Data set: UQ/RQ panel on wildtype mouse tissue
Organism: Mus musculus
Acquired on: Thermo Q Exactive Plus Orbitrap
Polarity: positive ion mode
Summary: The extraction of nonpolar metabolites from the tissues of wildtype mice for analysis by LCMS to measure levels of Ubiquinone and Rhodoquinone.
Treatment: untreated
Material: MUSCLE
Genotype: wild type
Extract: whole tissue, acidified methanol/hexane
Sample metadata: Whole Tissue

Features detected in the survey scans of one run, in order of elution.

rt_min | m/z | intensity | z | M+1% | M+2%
11.08 | 708.502 | 3.2e4 | 1 | 38 | -
11.08 | 680.484 | 2.4e4 | 1 | 35 | -
11.24 | 625.395 | 5.2e4 | 1 | 38 | -
11.24 | 817.465 | 5.2e4 | - | - | -
11.24 | 669.420 | 4.5e4 | 1 | 40 | -
11.24 | 708.505 | 4.0e4 | - | - | -
11.24 | 680.483 | 3.9e4 | - | - | -
11.24 | 713.445 | 3.3e4 | 1 | 41 | -
11.24 | 757.463 | 2.5e4 | - | - | -
11.24 | 701.409 | 2.3e4 | - | - | -
11.24 | 601.523 | 2.1e4 | 1 | 51 | -
11.38 | 680.482 | 5.2e4 | - | - | -
11.44 | 625.395 | 5.4e4 | 1 | 38 | -
11.44 | 669.422 | 5.2e4 | 1 | 37 | -
11.44 | 713.446 | 4.0e4 | 1 | 35 | -
11.44 | 757.466 | 2.2e4 | - | - | -
11.44 | 818.466 | 2.2e4 | - | - | -
